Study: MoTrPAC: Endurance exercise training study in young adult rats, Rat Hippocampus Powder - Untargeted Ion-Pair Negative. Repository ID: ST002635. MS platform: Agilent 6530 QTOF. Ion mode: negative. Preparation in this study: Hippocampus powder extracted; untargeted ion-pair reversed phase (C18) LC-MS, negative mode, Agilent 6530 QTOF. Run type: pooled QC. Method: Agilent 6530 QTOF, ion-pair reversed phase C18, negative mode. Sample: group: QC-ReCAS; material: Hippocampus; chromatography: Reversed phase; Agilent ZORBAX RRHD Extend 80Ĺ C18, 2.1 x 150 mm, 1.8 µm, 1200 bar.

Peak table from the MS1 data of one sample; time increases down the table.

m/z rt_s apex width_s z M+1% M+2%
480.204 132 8.6e2 4 - - -
117.929 132 8.1e2 13 - - -
1052.944 132 5.5e2 7 - - -
568.226 133 1.2e3 9 - - -
486.220 133 9.0e2 9 - - -
415.147 133 8.7e2 6 - - -
650.232 133 6.2e2 6 - - -
541.123 134 9.7e2 10 - - -
497.152 134 8.4e2 12 - - -
655.137 134 7.3e2 7 - - -
660.047 134 7.0e2 6 - - -
710.050 135 1.2e3 12 - - -
562.990 135 7.6e2 6 - - -
677.122 135 6.8e2 10 - - -
540.106 136 1.1e3 25 - - -
652.053 136 9.5e2 10 - - -
689.076 136 6.2e2 8 - - -
728.019 137 7.2e2 7 - - -
588.030 137 6.8e2 7 - - -
716.068 139 9.5e2 18 - - -
554.057 140 9.7e2 20 - - -
117.930 141 1.2e3 15 - - -
787.143 141 1.2e3 10 - - -
545.033 141 1.1e3 9 - - -
517.140 141 9.7e2 8 - - -
143.992 141 9.6e2 25 - - -
694.206 142 2.4e3 8 - - -
283.164 142 2.3e3 8 - - -
605.160 142 1.9e3 15 - - -
396.139 142 1.8e3 10 - - -
618.221 142 1.8e3 7 - - -
612.200 142 1.7e3 9 - - -
676.233 142 1.6e3 10 - - -
776.210 142 1.6e3 8 - - -
677.342 142 1.4e3 6 - - -
536.218 142 1.4e3 8 - - -
215.065 142 1.3e3 8 - - -
99.926 142 1.3e3 65 - - -
699.118 142 1.2e3 16 - - -
629.151 142 1.1e3 25 - - -
